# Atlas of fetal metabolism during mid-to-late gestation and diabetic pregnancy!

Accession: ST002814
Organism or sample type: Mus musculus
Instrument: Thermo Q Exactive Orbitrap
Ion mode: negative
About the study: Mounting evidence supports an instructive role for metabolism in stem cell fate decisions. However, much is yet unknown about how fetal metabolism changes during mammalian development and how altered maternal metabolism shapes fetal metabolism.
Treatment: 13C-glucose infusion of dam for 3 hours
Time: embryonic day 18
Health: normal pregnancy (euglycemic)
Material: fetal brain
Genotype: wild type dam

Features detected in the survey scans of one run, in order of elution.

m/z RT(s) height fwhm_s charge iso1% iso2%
166.0593 282 2.2e4 57 - - -
130.0921 282 2.2e4 19 - - -
266.1143 282 2.2e4 19 - - -
139.0496 282 2.0e4 29 - - -
184.0963 282 1.9e4 32 - - -
128.0384 282 1.6e4 16 - - -
185.0551 282 1.6e4 89 - - -
179.0650 282 1.6e4 22 - - -
128.0493 282 1.6e4 19 - - -
286.0892 282 1.6e4 19 - - -
160.9476 282 1.4e4 35 - - -
215.1022 282 1.4e4 19 - - -
213.1843 282 1.2e4 60 - - -
253.0485 285 1.4e5 28 - - -
156.0113 285 9.5e4 28 - - -
202.1068 285 9.3e4 38 1 16 24
280.0844 285 9.0e4 35 - - -
157.0148 285 4.0e4 32 - - -
189.0863 285 3.7e4 28 - - -
242.1018 285 2.8e4 178 - - -
185.0913 285 2.1e4 42 - - -
130.1056 285 1.9e4 29 - - -
220.1174 285 1.7e4 35 - - -
390.1318 285 1.6e4 19 - - -
113.0250 285 1.4e4 19 - - -
195.0427 288 1.9e5 28 1 14 -
342.1208 288 5.6e4 16 - - -
392.1110 288 5.4e4 19 - - -
198.0530 288 4.4e4 28 - - -
127.0495 288 4.1e4 28 - - -
233.0198 288 3.1e4 19 - - -
148.0358 288 2.8e4 16 - - -
308.0795 288 2.3e4 38 - - -
287.1233 288 1.7e4 22 - - -
209.0399 288 1.7e4 16 - - -
125.0226 288 1.2e4 35 - - -
150.0377 291 1.7e5 22 - - -
126.0179 291 1.5e5 25 1 10 -
188.0345 291 7.1e4 19 - - -
322.0070 291 5.9e4 22 - - -
210.0424 291 5.8e4 32 - - -
390.1133 291 5.3e4 19 - - -
319.0749 291 4.2e4 19 - - -
337.0856 291 3.9e4 28 - - -
100.0387 291 3.7e4 35 - - -
148.0221 291 3.0e4 19 - - -
384.1505 291 2.8e4 19 - - -
359.1299 291 2.7e4 16 - - -
232.0244 291 2.6e4 19 - - -
190.0807 291 2.6e4 22 - - -
283.1318 291 2.5e4 25 - - -
231.0218 291 2.4e4 22 - - -
166.0452 291 2.3e4 41 - - -
244.0302 291 2.3e4 16 - - -
317.0768 291 2.2e4 32 - - -
234.0966 291 2.1e4 29 - - -
139.0130 291 2.1e4 35 - - -
388.1343 291 2.0e4 22 - - -
325.1122 291 1.8e4 25 - - -
184.9527 291 1.8e4 41 - - -
418.1808 291 1.7e4 51 - - -
117.0733 291 1.7e4 19 - - -
177.0905 291 1.2e4 38 - - -
229.0701 291 1.0e4 13 - - -
116.0335 295 1.6e5 61 - - -
74.0231 295 9.8e4 29 - - -
478.1585 295 3.6e4 32 - - -
104.0336 295 3.4e4 26 - - -
140.9845 295 3.3e4 86 - - -
289.0537 295 3.1e4 32 - - -
357.1318 295 2.8e4 22 - - -
168.0261 295 2.7e4 25 - - -
182.0109 295 2.5e4 26 - - -
148.0623 295 2.3e4 16 - - -
148.0897 295 2.1e4 19 - - -
296.0718 295 1.8e4 19 - - -
94.9911 295 1.8e4 48 - - -
351.0537 295 1.7e4 13 - - -
343.0613 295 1.5e4 42 - - -
322.0582 295 1.5e4 13 - - -
147.0412 295 1.4e4 13 - - -
177.0389 295 1.3e4 19 - - -
143.0444 295 1.3e4 19 - - -
203.0657 298 1.5e5 29 1 12 -
192.0315 298 9.2e4 51 - - -
126.9032 298 4.0e4 25 - - -
176.0004 298 3.7e4 25 - - -
320.0092 298 3.6e4 29 - - -
374.1132 298 2.5e4 16 - - -
209.0222 298 2.4e4 19 - - -
134.0263 298 2.3e4 19 - - -
270.0820 298 2.1e4 19 - - -
406.1961 298 2.1e4 16 - - -
266.0880 298 2.1e4 22 - - -
268.0690 298 1.7e4 35 - - -
132.9212 298 1.5e4 22 - - -
320.1596 301 9.3e4 19 1 26 -
369.0586 301 4.3e4 19 - - -
216.0974 301 2.9e4 29 - - -
146.0628 301 2.6e4 26 - - -
493.1424 301 1.7e4 12 - - -
168.0396 301 1.6e4 19 - - -
337.0424 301 1.6e4 19 - - -
166.1091 301 1.4e4 57 - - -
414.1681 304 1.9e5 25 1 17 -
336.0770 304 7.7e4 22 - - -
429.1513 304 5.8e4 22 - - -
298.9548 304 5.6e4 22 - - -
265.0557 304 4.9e4 28 - - -
299.0061 304 4.7e4 22 - - -
392.1237 304 3.2e4 28 - - -
407.1699 304 3.1e4 16 - - -
315.0371 304 3.0e4 16 - - -
241.0368 304 3.0e4 28 - - -
146.9715 304 2.9e4 25 - - -
116.0487 304 2.9e4 22 - - -
125.9891 304 2.7e4 22 - - -
320.0603 304 2.7e4 32 - - -
351.0622 304 2.6e4 12 - - -
393.0692 304 2.5e4 22 - - -
359.0745 304 1.6e4 12 - - -
174.0151 304 1.3e4 12 - - -
329.0640 304 1.3e4 12 - - -
206.0758 304 1.3e4 12 - - -
82.0281 304 1.3e4 26 - - -
230.1018 307 1.4e5 25 1 12 -
155.0443 307 9.6e4 25 - - -
315.0010 307 8.7e4 22 - - -
225.0537 307 8.3e4 44 - - -
122.9740 307 6.0e4 82 - - -
264.0863 307 4.3e4 28 - - -
180.0319 307 4.0e4 19 - - -
185.0201 307 3.5e4 22 - - -
436.1497 307 3.1e4 28 - - -
404.1651 307 3.0e4 45 - - -
124.9738 307 2.6e4 16 - - -
204.0782 307 2.3e4 22 - - -
367.1158 307 1.9e4 38 - - -
340.1285 307 1.8e4 13 - - -
141.0651 307 1.7e4 22 - - -
415.0735 307 1.5e4 19 - - -
137.0338 310 1.8e5 25 - - -
373.0007 310 8.9e4 22 - - -
338.0712 310 6.1e4 19 - - -
389.0831 310 6.0e4 19 - - -
199.0282 310 3.6e4 16 - - -
199.0658 310 3.6e4 22 - - -
325.0341 310 3.3e4 16 - - -
347.0160 310 3.0e4 16 - - -
467.1159 310 2.5e4 13 - - -
350.1072 310 2.4e4 25 - - -
457.1536 310 2.0e4 26 - - -
346.0794 310 2.0e4 16 - - -
242.0417 310 1.7e4 13 - - -
380.9865 310 1.7e4 19 - - -
236.1722 310 1.4e4 67 - - -
399.0803 313 1.2e5 22 - - -
317.0164 313 1.2e5 22 - - -
182.9542 313 7.7e4 73 - - -
259.1285 313 6.7e4 38 - - -
154.0490 313 5.3e4 29 - - -
421.0624 313 5.1e4 19 - - -
390.0781 313 5.0e4 28 - - -
303.0098 313 4.1e4 29 - - -
420.1255 313 3.2e4 29 - - -
373.0521 313 3.0e4 32 - - -
293.1128 313 2.8e4 29 - - -
422.1413 313 2.5e4 22 - - -
80.9726 313 2.1e4 22 - - -
636.1934 313 1.8e4 13 - - -
145.0601 313 1.7e4 38 - - -
176.0312 313 1.6e4 16 - - -
447.0886 313 1.2e4 13 - - -
155.1060 313 1.1e4 22 - - -
221.0179 317 1.6e5 25 - - -
410.1232 317 1.5e5 25 - - -
121.0489 317 4.5e4 28 - - -
199.0456 317 4.4e4 28 - - -
129.0330 317 3.9e4 86 - - -
381.0652 317 3.8e4 19 - - -
199.0436 317 3.6e4 25 - - -
265.0081 317 3.0e4 28 - - -
225.0326 317 2.6e4 32 - - -
94.9911 317 1.9e4 22 - - -
199.0483 317 1.8e4 16 - - -
236.9919 317 1.4e4 19 - - -
193.0347 317 1.3e4 28 - - -
85.0027 317 1.1e4 48 - - -
372.9686 320 1.0e5 60 1 14 -
157.0237 320 7.4e4 29 - - -
191.0251 320 6.1e4 38 - - -
184.9669 320 4.4e4 13 - - -
391.0303 320 3.9e4 19 - - -
413.0444 320 3.8e4 19 - - -
414.1233 320 3.4e4 25 - - -
158.0271 320 3.1e4 29 - - -
199.0699 320 2.8e4 45 - - -
388.0791 320 2.6e4 25 - - -
191.0541 320 2.6e4 29 - - -
261.0106 320 2.2e4 29 - - -
411.0286 320 2.0e4 28 - - -
363.1040 320 1.8e4 16 - - -
275.0008 320 1.7e4 25 - - -
199.0590 320 1.4e4 19 - - -
221.0585 320 1.3e4 19 - - -
302.0134 320 1.1e4 16 - - -
363.0725 323 4.1e4 22 - - -
371.9723 323 2.7e4 57 - - -
261.0046 323 2.6e4 35 - - -
405.0262 323 2.3e4 19 - - -
385.0495 323 2.1e4 32 - - -
453.1635 323 1.9e4 22 - - -
199.0171 323 1.5e4 19 - - -
185.0262 323 1.4e4 41 - - -
158.0202 323 1.1e4 16 - - -
146.0804 326 1.4e5 29 - - -
191.0089 326 8.2e4 48 - - -
213.0000 326 7.2e4 35 - - -
191.0476 326 7.1e4 29 - - -
402.1052 326 5.8e4 35 - - -
159.0278 326 4.4e4 32 - - -
191.0001 326 3.4e4 25 - - -
264.0587 326 3.0e4 29 - - -
433.1914 326 2.9e4 29 - - -
182.9456 326 2.8e4 41 - - -
217.0142 326 2.3e4 32 - - -
129.0078 326 2.1e4 22 - - -
110.0342 326 2.0e4 25 - - -
228.0860 326 1.7e4 25 - - -
364.9827 326 1.6e4 54 - - -
109.0389 326 1.2e4 35 - - -
160.9475 326 1.2e4 29 - - -
343.0512 329 9.6e4 25 - - -
443.1047 329 9.3e4 19 - - -
222.0965 329 8.0e4 35 - - -
191.0108 329 7.5e4 35 - - -
351.0690 329 4.7e4 19 - - -
412.1073 329 4.5e4 51 - - -
191.0068 329 3.4e4 48 - - -
129.0118 329 3.2e4 25 - - -
185.0410 329 2.6e4 25 - - -
171.0396 329 2.2e4 73 - - -
252.9927 329 2.0e4 29 - - -
362.1116 329 1.9e4 19 - - -
305.0795 329 1.6e4 16 - - -
127.0131 329 1.4e4 133 - - -
365.0818 329 1.3e4 19 - - -
156.9414 329 1.3e4 22 - - -
206.0652 329 1.2e4 22 - - -
435.0867 332 1.3e5 29 1 15 -
250.0706 332 6.9e4 29 - - -
190.9463 332 5.1e4 22 - - -
187.0957 332 4.3e4 32 - - -
376.1162 332 3.6e4 25 - - -
81.0441 332 3.4e4 25 - - -
116.0743 332 3.0e4 16 - - -
128.9784 332 2.7e4 38 - - -
279.0970 332 2.6e4 25 - - -
129.0368 332 2.3e4 82 - - -
166.0597 332 2.3e4 70 - - -
345.0208 332 2.1e4 22 - - -
244.0579 332 1.4e4 16 - - -
339.0788 332 1.4e4 13 - - -
134.9713 332 1.2e4 13 - - -
148.0611 336 5.7e4 22 - - -
125.0338 336 4.7e4 35 - - -
175.0708 336 4.4e4 32 - - -
171.0758 336 4.0e4 57 - - -
454.1474 336 3.8e4 29 - - -
158.0442 336 3.0e4 26 - - -
395.0933 336 2.8e4 19 - - -
182.9795 336 2.5e4 57 - - -
327.0428 336 2.5e4 22 - - -
194.9895 336 2.3e4 66 - - -
280.1035 336 2.2e4 19 - - -
142.9964 336 2.1e4 19 - - -
433.0711 336 2.0e4 25 - - -
308.0973 336 1.9e4 38 - - -
305.0353 336 1.7e4 16 - - -
433.1202 336 1.5e4 16 - - -
129.0258 336 1.5e4 35 - - -
223.0265 336 1.5e4 29 - - -
340.0680 336 1.2e4 13 - - -
229.0702 336 1.1e4 16 - - -
432.1039 336 1.1e4 25 - - -
164.0336 336 9.4e3 26 - - -
190.9881 339 7.2e4 38 - - -
265.0428 339 7.1e4 26 - - -
129.0011 339 3.7e4 41 - - -
191.0373 339 3.7e4 38 - - -
116.0563 339 2.9e4 22 - - -
417.0765 339 2.7e4 26 - - -
192.0863 339 2.4e4 22 - - -
290.0277 339 2.1e4 35 - - -
487.1289 339 2.0e4 16 - - -
166.0452 339 1.9e4 19 - - -
116.0735 339 1.9e4 19 - - -
140.9763 339 1.8e4 54 - - -
94.9909 339 1.8e4 22 - - -
338.1074 339 1.7e4 22 - - -
140.9638 339 1.3e4 19 - - -
325.0407 339 1.2e4 16 - - -
422.0713 339 1.2e4 19 - - -
312.0093 339 1.1e4 19 - - -
266.0093 339 1.1e4 32 - - -
86.0311 339 1.0e4 25 - - -
143.0444 342 9.0e4 26 - - -
784.1460 342 9.0e4 25 1 39 -
425.1028 342 7.9e4 29 1 24 -
184.9662 342 5.8e4 79 - - -
302.1340 342 4.1e4 25 - - -
391.5692 342 3.7e4 22 - - -
190.9493 342 3.5e4 41 - - -
150.0403 342 3.3e4 26 - - -
188.9375 342 2.6e4 38 - - -
208.0684 342 2.1e4 13 - - -
108.0276 342 2.0e4 16 - - -
166.9556 342 1.9e4 38 - - -
421.1659 342 1.4e4 35 - - -
105.0176 345 1.3e5 25 - - -
116.9267 345 1.1e5 35 - - -
371.0810 345 5.1e4 26 - - -
194.9041 345 4.1e4 32 - - -
191.0449 345 4.0e4 92 - - -
296.0720 345 3.9e4 25 - - -
143.9138 345 3.3e4 38 - - -
384.0949 345 2.2e4 60 - - -
455.0947 345 2.0e4 22 - - -
355.0959 345 1.7e4 29 - - -
302.0532 345 1.6e4 12 - - -
152.9788 345 1.5e4 32 - - -
306.0562 345 1.5e4 29 - - -
243.0858 345 1.4e4 38 - - -
141.0903 345 1.3e4 73 - - -
149.0436 349 1.9e5 25 - - -
165.0750 349 1.4e5 25 - - -
183.0281 349 5.9e4 22 - - -
145.0600 349 3.5e4 22 - - -
423.0871 349 3.0e4 25 - - -
360.1030 349 2.7e4 22 - - -
341.0707 349 2.5e4 19 - - -
190.9820 349 1.9e4 22 - - -
320.0603 349 1.8e4 44 - - -
154.9455 349 1.5e4 28 - - -
343.1126 349 1.2e4 13 - - -
365.0340 352 1.0e5 73 1 18 -
182.9548 352 7.1e4 89 - - -
347.0237 352 4.6e4 51 - - -
177.0389 352 3.9e4 48 - - -
114.0674 352 3.7e4 28 - - -
240.0531 352 3.1e4 35 - - -
182.9733 352 2.8e4 302 - - -
305.0609 352 2.8e4 16 - - -
189.0748 352 2.6e4 86 - - -
172.0447 352 1.9e4 25 - - -
342.1319 352 1.7e4 41 - - -
74.9921 352 1.7e4 92 - - -
283.0768 352 1.6e4 29 - - -
258.0135 352 1.4e4 16 - - -
88.0387 355 1.0e5 25 - - -
131.0444 355 9.5e4 22 - - -
254.0324 355 8.4e4 22 1 21 -
212.0216 355 7.4e4 19 - - -
293.9956 355 7.1e4 76 - - -
187.1070 355 6.9e4 25 - - -
429.1488 355 5.4e4 44 - - -
222.0424 355 4.9e4 22 - - -
114.0501 355 3.1e4 28 - - -
205.0810 355 3.1e4 25 - - -
414.1496 355 2.9e4 13 - - -
377.1540 355 2.6e4 38 - - -
308.0111 355 2.5e4 25 - - -
138.0211 355 2.2e4 13 - - -
390.9792 355 2.0e4 57 - - -
369.1086 355 1.8e4 16 - - -
196.0270 355 1.5e4 16 - - -
270.0639 358 1.9e5 22 1 13 -
300.0378 358 1.7e5 38 - - -
354.0812 358 1.5e5 22 1 16 -
226.0374 358 1.1e5 25 - - -
405.1020 358 1.1e5 19 1 16 -
594.2069 358 1.1e5 16 1 28 -
252.1074 358 1.0e5 22 - - -
354.0298 358 1.0e5 19 - - -
236.0033 358 9.0e4 41 - - -
413.1340 358 8.5e4 25 1 19 -
242.0395 358 8.4e4 28 - - -
361.1384 358 8.4e4 16 - - -
182.9709 358 7.4e4 317 - - -
216.0859 358 7.3e4 25 - - -
182.9949 358 6.6e4 28 - - -
392.0577 358 6.3e4 19 - - -
117.0643 358 6.3e4 25 - - -
218.0208 358 4.3e4 25 - - -
371.1075 358 4.1e4 19 - - -
253.0299 358 3.0e4 44 - - -
394.0733 358 2.8e4 16 - - -
369.0963 358 2.5e4 16 - - -
166.0161 358 2.4e4 16 - - -
216.0132 358 2.4e4 95 - - -
